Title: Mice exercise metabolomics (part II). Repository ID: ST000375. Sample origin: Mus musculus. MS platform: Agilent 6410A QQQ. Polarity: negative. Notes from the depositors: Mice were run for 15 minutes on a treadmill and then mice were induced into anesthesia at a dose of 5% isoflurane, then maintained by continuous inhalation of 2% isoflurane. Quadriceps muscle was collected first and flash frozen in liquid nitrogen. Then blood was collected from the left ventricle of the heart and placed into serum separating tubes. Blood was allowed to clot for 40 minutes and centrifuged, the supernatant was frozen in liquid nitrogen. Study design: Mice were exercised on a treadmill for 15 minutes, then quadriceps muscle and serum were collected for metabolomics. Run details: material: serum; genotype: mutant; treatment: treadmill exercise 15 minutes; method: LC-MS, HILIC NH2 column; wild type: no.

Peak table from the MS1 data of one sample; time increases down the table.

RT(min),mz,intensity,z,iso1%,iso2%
2.47,982.993,2.9e3,1,25,-
2.47,253.094,2.0e3,-,-,-
2.47,487.377,2.0e3,-,-,-
2.47,236.179,1.8e3,-,-,-
2.47,185.155,9.1e2,-,-,-
2.48,824.555,2.5e3,-,-,-
2.48,855.979,1.3e3,-,-,-
2.48,1033.989,1.3e3,-,-,-
2.48,271.159,1.2e3,-,-,-
2.48,393.272,1.1e3,-,-,-
2.48,373.303,1.0e3,-,-,-
2.50,822.577,2.9e3,1,40,-
2.50,233.152,2.1e3,-,-,-
2.50,832.599,1.9e3,-,-,-
2.50,351.202,1.3e3,-,-,-
2.50,279.231,1.1e3,-,-,-
2.52,878.591,3.2e3,1,51,81
2.52,872.683,2.8e3,-,-,-
2.52,584.363,2.6e3,-,-,-
2.52,737.535,2.4e3,-,-,-
2.52,409.235,2.2e3,-,-,-
2.52,827.681,2.2e3,-,-,-
2.52,827.560,1.9e3,-,-,-
2.52,830.586,1.8e3,-,-,-
2.52,579.338,1.5e3,-,-,-
2.52,876.588,1.4e3,1,54,-
2.52,278.176,1.2e3,-,-,-
2.52,644.502,1.2e3,-,-,-
2.52,673.484,9.2e2,-,-,-
2.52,630.346,9.0e2,-,-,-
2.52,494.324,7.9e2,-,-,-
2.53,863.557,3.1e3,-,-,-
2.53,800.551,2.6e3,1,53,-
2.53,856.571,1.1e3,-,-,-
2.53,898.498,8.7e2,-,-,-
2.55,863.651,1.7e3,-,-,-
2.55,356.104,9.3e2,-,-,-
2.57,798.546,1.9e3,1,67,-
2.58,745.540,3.6e3,-,-,-
2.58,732.500,2.7e3,1,49,-
